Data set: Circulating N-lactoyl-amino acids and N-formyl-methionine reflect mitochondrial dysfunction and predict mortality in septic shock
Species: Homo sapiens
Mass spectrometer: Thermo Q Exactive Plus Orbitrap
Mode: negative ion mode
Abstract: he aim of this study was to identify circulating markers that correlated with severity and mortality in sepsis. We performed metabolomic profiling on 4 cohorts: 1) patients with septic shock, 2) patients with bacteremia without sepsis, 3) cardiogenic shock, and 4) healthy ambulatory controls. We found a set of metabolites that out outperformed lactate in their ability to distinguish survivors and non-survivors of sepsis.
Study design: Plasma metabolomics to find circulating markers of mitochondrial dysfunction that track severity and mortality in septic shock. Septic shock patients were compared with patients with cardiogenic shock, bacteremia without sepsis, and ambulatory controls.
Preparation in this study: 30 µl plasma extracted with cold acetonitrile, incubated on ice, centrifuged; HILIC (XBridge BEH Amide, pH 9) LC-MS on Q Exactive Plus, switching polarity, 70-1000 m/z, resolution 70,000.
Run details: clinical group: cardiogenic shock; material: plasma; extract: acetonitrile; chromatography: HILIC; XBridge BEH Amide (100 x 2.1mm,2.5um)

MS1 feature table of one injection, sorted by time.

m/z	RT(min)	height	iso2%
223.056	5.22	2.1e5	-
91.004	5.22	1.5e5	-
235.020	5.22	1.5e5	-
166.984	5.22	1.0e5	-
312.823	5.22	9.6e4	-
253.056	5.24	9.2e5	-
259.077	5.24	2.5e5	-
162.041	5.24	2.1e5	-
125.036	5.24	1.7e5	-
383.065	5.24	1.3e5	-
175.025	5.24	1.3e5	-
559.209	5.24	1.2e5	-
283.041	5.24	1.2e5	-
283.264	5.24	1.1e5	-
189.088	5.26	3.1e5	-
135.036	5.26	2.5e5	-
125.018	5.26	1.8e5	-
293.176	5.26	1.6e5	-
411.127	5.26	1.5e5	-
246.981	5.26	1.4e5	-
181.009	5.26	1.0e5	-
552.192	5.26	1.0e5	-
100.004	5.26	8.2e4	-
243.055	5.26	7.4e4	-
263.012	5.26	7.0e4	-
102.064	5.26	6.7e4	-
256.236	5.26	5.7e4	-
219.045	5.28	7.3e5	-
369.121	5.28	6.9e5	-
145.014	5.28	5.7e5	-
464.208	5.28	5.3e5	-
215.045	5.28	3.9e5	-
256.094	5.28	3.1e5	-
245.043	5.28	3.0e5	-
187.098	5.28	2.9e5	-
160.089	5.28	2.6e5	-
234.135	5.28	2.4e5	-
234.976	5.28	1.2e5	-
143.071	5.28	9.8e4	-
92.975	5.28	8.7e4	-
104.044	5.28	8.6e4	-
156.001	5.28	6.4e4	-
138.020	5.28	5.6e4	-
271.006	5.30	7.3e5	-
96.021	5.30	7.2e5	-
189.003	5.30	6.2e5	-
183.029	5.30	4.5e5	-
219.099	5.30	4.4e5	-
353.105	5.30	4.0e5	-
353.009	5.30	3.5e5	-
331.027	5.30	2.7e5	-
200.986	5.30	2.4e5	-
117.929	5.30	2.3e5	-
181.000	5.30	1.7e5	-
322.083	5.30	1.6e5	-
264.035	5.30	1.5e5	-
114.935	5.30	1.1e5	-
141.030	5.30	6.9e4	-
157.051	5.30	6.2e4	-
123.008	5.30	6.2e4	-
323.079	5.32	6.3e5	-
144.030	5.32	5.8e5	-
211.028	5.32	1.8e5	-
87.020	5.32	8.8e4	-
96.970	5.32	6.3e4	-
132.868	5.32	5.4e4	-
180.088	5.34	2.4e5	-
116.972	5.34	1.6e5	-
375.141	5.34	1.6e5	-
370.124	5.34	7.5e4	-
253.057	5.36	6.8e5	-
157.062	5.36	3.8e5	-
160.061	5.36	2.1e5	-
110.025	5.36	7.5e4	-
137.024	5.36	4.8e4	-
142.975	5.38	6.4e5	-
264.072	5.38	5.3e5	-
84.009	5.38	2.7e5	-
114.936	5.38	9.1e4	-
266.968	5.38	5.4e4	-
110.036	5.38	4.7e4	-
84.029	5.38	3.4e4	-
275.108	5.40	2.5e5	-
281.070	5.40	1.2e5	-
147.947	5.40	5.7e4	-
187.001	5.42	8.8e5	-
277.033	5.42	5.8e5	-
343.074	5.42	5.5e5	-
435.031	5.42	5.5e5	16
168.991	5.42	3.8e5	-
217.012	5.42	2.9e5	-
375.009	5.42	1.5e5	-
441.051	5.42	1.4e5	-
201.017	5.42	1.2e5	-
283.053	5.42	1.2e5	-
200.033	5.42	9.3e4	-
284.979	5.42	9.0e4	-
644.800	5.42	7.8e4	-
533.009	5.42	7.6e4	-
233.007	5.42	7.3e4	-
